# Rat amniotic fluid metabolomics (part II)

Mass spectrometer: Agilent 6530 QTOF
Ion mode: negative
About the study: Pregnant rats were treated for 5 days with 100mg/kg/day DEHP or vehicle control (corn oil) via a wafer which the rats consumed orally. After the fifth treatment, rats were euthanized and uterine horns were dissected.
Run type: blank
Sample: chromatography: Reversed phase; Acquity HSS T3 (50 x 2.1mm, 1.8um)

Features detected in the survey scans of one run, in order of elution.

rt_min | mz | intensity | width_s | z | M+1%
0.26 | 178.976 | 1.5e3 | 21 | - | -
0.40 | 235.925 | 1.5e3 | 15 | - | -
0.46 | 160.842 | 4.5e3 | 2 | - | -
0.46 | 162.839 | 4.4e3 | 2 | - | -
0.47 | 278.908 | 9.7e3 | 4 | - | -
0.47 | 280.905 | 4.8e3 | 3 | - | -
0.47 | 294.886 | 4.8e3 | 3 | - | -
0.47 | 148.949 | 3.8e3 | 4 | - | -
0.47 | 150.947 | 1.8e3 | 4 | - | -
0.48 | 564.830 | 8.6e3 | 2 | - | -
0.48 | 392.892 | 7.3e3 | 3 | 1 | 30
0.48 | 408.872 | 6.1e3 | 2 | - | -
0.48 | 522.854 | 5.4e3 | 2 | 1 | 27
0.48 | 652.814 | 3.4e3 | 2 | - | -
0.48 | 178.949 | 2.9e3 | 4 | - | -
0.48 | 694.789 | 2.7e3 | 2 | - | -
0.48 | 410.866 | 2.6e3 | 2 | - | -
0.48 | 308.907 | 2.5e3 | 4 | - | -
0.48 | 438.865 | 2.0e3 | 2 | - | -
0.48 | 296.886 | 1.8e3 | 5 | - | -
0.49 | 792.791 | 9.2e3 | 2 | 1 | 38
0.49 | 678.811 | 7.1e3 | 3 | 1 | 32
0.49 | 808.771 | 5.1e3 | 3 | - | -
0.49 | 506.875 | 4.8e3 | 3 | - | -
0.49 | 422.888 | 3.8e3 | 3 | - | -
0.49 | 906.771 | 3.6e3 | 2 | 1 | 78
0.49 | 322.941 | 3.0e3 | 3 | - | -
0.49 | 635.843 | 1.9e3 | 2 | - | -
0.49 | 637.834 | 1.6e3 | 2 | - | -
0.49 | 727.811 | 1.5e3 | 2 | - | -
0.49 | 923.752 | 1.5e3 | 2 | - | -
0.50 | 662.835 | 9.4e3 | 3 | 1 | 43
0.50 | 776.815 | 9.0e3 | 3 | 1 | 72
0.50 | 618.857 | 6.7e3 | 3 | 1 | 41
0.50 | 646.855 | 5.6e3 | 3 | 1 | 58
0.50 | 406.911 | 5.6e3 | 4 | - | -
0.50 | 500.918 | 5.4e3 | 4 | - | -
0.50 | 762.831 | 5.1e3 | 3 | - | -
0.50 | 760.835 | 4.6e3 | 3 | - | -
0.50 | 761.834 | 4.4e3 | 3 | - | -
0.50 | 520.887 | 4.2e3 | 2 | - | -
0.50 | 504.886 | 4.0e3 | 2 | - | -
0.50 | 292.930 | 3.8e3 | 4 | - | -
0.50 | 536.867 | 3.7e3 | 3 | - | -
0.50 | 501.921 | 3.5e3 | 2 | - | -
0.50 | 246.959 | 3.1e3 | 4 | - | -
0.50 | 376.915 | 3.0e3 | 3 | - | -
0.50 | 490.895 | 2.9e3 | 2 | - | -
0.50 | 893.783 | 2.5e3 | 2 | - | -
0.50 | 750.812 | 2.4e3 | 2 | - | -
0.50 | 770.820 | 2.4e3 | 2 | - | -
0.50 | 704.837 | 2.2e3 | 2 | - | -
0.50 | 842.790 | 2.1e3 | 2 | 2 | 81
0.50 | 785.303 | 1.5e3 | 2 | - | -
0.50 | 835.299 | 1.4e3 | 2 | - | -
0.50 | 753.829 | 1.4e3 | 4 | - | -
0.50 | 377.914 | 1.4e3 | 3 | - | -
0.51 | 276.956 | 5.1e3 | 3 | - | -
0.51 | 244.963 | 4.3e3 | 3 | - | -
0.51 | 714.837 | 3.5e3 | 5 | - | -
0.51 | 732.830 | 2.4e3 | 4 | 1 | 54
0.51 | 819.813 | 2.3e3 | 3 | - | -
0.51 | 266.925 | 2.2e3 | 3 | - | -
0.51 | 631.877 | 2.0e3 | 3 | - | -
0.51 | 706.834 | 1.6e3 | 3 | - | -
0.51 | 600.861 | 1.0e4 | 3 | 1 | 39
0.51 | 372.901 | 9.9e3 | 2 | - | -
0.51 | 616.842 | 7.7e3 | 5 | - | -
0.51 | 556.880 | 5.5e3 | 3 | - | -
0.51 | 584.883 | 4.9e3 | 3 | - | -
0.51 | 454.927 | 4.6e3 | 2 | - | -
0.51 | 716.841 | 2.2e3 | 5 | - | -
0.51 | 686.833 | 2.2e3 | 4 | - | -
0.51 | 754.831 | 1.8e3 | 2 | - | -
0.51 | 245.964 | 1.7e3 | 3 | - | -
0.52 | 508.874 | 1.0e4 | 2 | - | -
0.52 | 622.855 | 1.0e4 | 2 | - | -
0.52 | 690.843 | 7.9e3 | 2 | - | -
0.52 | 426.915 | 6.1e3 | 4 | - | -
0.52 | 342.945 | 5.0e3 | 3 | - | -
0.52 | 758.831 | 4.8e3 | 2 | - | -
0.52 | 638.833 | 4.2e3 | 3 | - | -
0.52 | 804.823 | 3.6e3 | 2 | 1 | 51
0.52 | 692.848 | 2.7e3 | 2 | - | -
0.52 | 820.810 | 2.6e3 | 4 | - | -
0.52 | 698.853 | 2.4e3 | 3 | - | -
0.53 | 712.837 | 6.9e3 | 3 | - | -
0.53 | 394.891 | 5.3e3 | 2 | - | -
0.53 | 848.814 | 4.9e3 | 2 | - | -
0.53 | 630.876 | 3.9e3 | 4 | - | -
0.53 | 864.810 | 2.6e3 | 2 | - | -
0.53 | 932.792 | 2.1e3 | 3 | - | -
0.53 | 744.852 | 2.1e3 | 4 | - | -
0.53 | 874.815 | 2.1e3 | 3 | - | -
0.54 | 786.842 | 9.4e3 | 2 | - | -
0.54 | 802.821 | 7.0e3 | 2 | - | -
0.54 | 128.959 | 5.2e3 | 3 | - | -
0.54 | 870.806 | 4.9e3 | 3 | - | -
0.54 | 938.795 | 4.7e3 | 2 | - | -
0.54 | 968.798 | 2.3e3 | 3 | - | -
0.54 | 828.824 | 2.0e3 | 2 | - | -
0.54 | 775.831 | 1.6e3 | 2 | - | -
0.54 | 961.784 | 1.5e3 | 4 | - | -
0.55 | 578.865 | 6.2e3 | 2 | - | -
0.56 | 170.943 | 1.0e4 | 2 | - | -
0.56 | 298.887 | 1.0e4 | 2 | - | -
0.56 | 230.900 | 9.1e3 | 2 | - | -
0.56 | 199.069 | 6.5e3 | 3 | - | -
0.56 | 216.936 | 3.6e3 | 4 | - | -
0.56 | 172.941 | 3.6e3 | 2 | - | -
0.56 | 373.005 | 3.5e3 | 2 | - | -
0.56 | 131.082 | 3.0e3 | 2 | - | -
0.58 | 124.007 | 6.7e3 | 3 | - | -
0.58 | 222.048 | 5.1e3 | 3 | - | -
0.58 | 172.022 | 1.7e3 | 2 | - | -
0.58 | 191.994 | 1.7e3 | 2 | - | -
0.59 | 276.831 | 8.2e3 | 3 | - | -
0.59 | 218.874 | 6.8e3 | 4 | - | -
0.59 | 296.802 | 2.6e3 | 4 | - | -
0.59 | 338.784 | 1.8e3 | 3 | - | -
0.60 | 220.871 | 6.7e3 | 4 | - | -
0.60 | 292.808 | 4.2e3 | 4 | - | -
0.60 | 334.790 | 2.0e3 | 3 | - | -
0.61 | 326.759 | 9.5e3 | 3 | - | -
0.61 | 212.840 | 6.8e3 | 4 | - | -
0.61 | 154.884 | 6.5e3 | 4 | - | -
0.61 | 664.788 | 3.1e3 | 4 | - | -
0.61 | 288.770 | 3.0e3 | 3 | - | -
0.61 | 592.861 | 2.0e3 | 5 | - | -
0.63 | 108.864 | 7.5e3 | 3 | - | -
0.63 | 110.861 | 6.3e3 | 3 | - | -
0.66 | 162.980 | 3.0e3 | 3 | - | -
0.66 | 233.033 | 5.1e3 | 4 | - | -
0.66 | 818.142 | 2.8e3 | 4 | - | -
0.66 | 957.966 | 2.0e3 | 5 | - | -
0.66 | 883.077 | 1.5e3 | 3 | - | -
0.67 | 840.120 | 1.9e3 | 4 | - | -
0.67 | 769.062 | 1.8e3 | 5 | - | -
0.68 | 985.168 | 5.9e3 | 4 | - | -
0.69 | 979.164 | 7.5e3 | 5 | 1 | 39
0.69 | 112.986 | 6.0e3 | 4 | - | -
0.69 | 695.082 | 2.1e3 | 4 | - | -
0.69 | 885.104 | 2.0e3 | 3 | - | -
0.69 | 995.138 | 1.9e3 | 4 | - | -
0.69 | 680.027 | 1.4e3 | 3 | - | -
0.70 | 741.064 | 4.7e3 | 3 | 1 | 24
0.70 | 863.118 | 4.2e3 | 3 | 1 | 34
0.70 | 857.110 | 4.0e3 | 2 | - | -
0.70 | 747.074 | 3.3e3 | 4 | - | -
0.70 | 796.152 | 3.2e3 | 3 | - | -
0.70 | 879.094 | 2.1e3 | 2 | - | -
0.70 | 529.045 | 1.6e3 | 2 | - | -
0.71 | 819.151 | 8.7e3 | 2 | 1 | 31
0.71 | 294.048 | 4.3e3 | 3 | - | -
0.71 | 835.124 | 2.8e3 | 4 | 1 | 38
0.71 | 725.090 | 9.3e3 | 3 | - | -
0.71 | 623.106 | 4.9e3 | 2 | - | -
0.73 | 974.166 | 1.7e3 | 5 | - | -
0.74 | 972.139 | 4.8e3 | 12 | - | -
0.75 | 950.157 | 3.1e3 | 9 | - | -
0.75 | 944.211 | 2.1e3 | 9 | - | -
0.75 | 157.065 | 2.0e3 | 4 | - | -
0.75 | 983.132 | 1.8e3 | 10 | 1 | 52
0.75 | 975.151 | 1.5e3 | 11 | 1 | 42
0.76 | 951.167 | 3.2e3 | 10 | - | -
0.76 | 961.162 | 2.2e3 | 6 | 1 | 44
0.77 | 981.146 | 2.6e3 | 8 | 1 | 40
0.78 | 913.211 | 5.5e3 | 5 | 1 | 38
0.79 | 973.148 | 4.2e3 | 12 | - | -
0.79 | 988.113 | 1.5e3 | 13 | - | -
0.81 | 294.049 | 3.7e3 | 4 | - | -
0.81 | 556.990 | 3.2e3 | 5 | - | -
0.81 | 608.130 | 2.9e3 | 4 | - | -
0.81 | 461.078 | 2.0e3 | 13 | - | -
0.81 | 198.991 | 1.7e3 | 8 | - | -
0.81 | 352.959 | 4.2e3 | 4 | - | -
0.81 | 254.938 | 3.5e3 | 8 | - | -
0.81 | 667.054 | 1.9e3 | 4 | - | -
0.81 | 974.155 | 1.8e3 | 7 | - | -
0.81 | 300.894 | 1.5e3 | 6 | - | -
0.82 | 96.931 | 8.7e3 | 14 | - | -
0.82 | 69.002 | 5.2e3 | 3 | - | -
0.82 | 104.982 | 2.4e3 | 4 | - | -
0.82 | 225.967 | 2.3e3 | 5 | - | -
0.82 | 306.893 | 1.8e3 | 6 | - | -
0.83 | 129.998 | 4.6e3 | 4 | - | -
0.83 | 629.104 | 3.7e3 | 7 | 1 | 21
0.83 | 458.039 | 3.4e3 | 3 | - | -
0.83 | 308.056 | 3.2e3 | 3 | - | -
0.83 | 659.048 | 3.2e3 | 8 | - | -
0.83 | 216.975 | 2.9e3 | 3 | - | -
0.83 | 480.026 | 2.6e3 | 4 | - | -
0.83 | 253.051 | 1.5e3 | 3 | - | -
0.84 | 165.968 | 5.2e3 | 4 | - | -
0.84 | 185.952 | 5.0e3 | 5 | - | -
0.84 | 296.020 | 4.3e3 | 5 | - | -
0.84 | 486.037 | 3.4e3 | 4 | 1 | 33
0.84 | 464.050 | 2.7e3 | 4 | 1 | 25
0.84 | 187.949 | 2.2e3 | 4 | - | -
0.84 | 444.958 | 2.1e3 | 5 | - | -
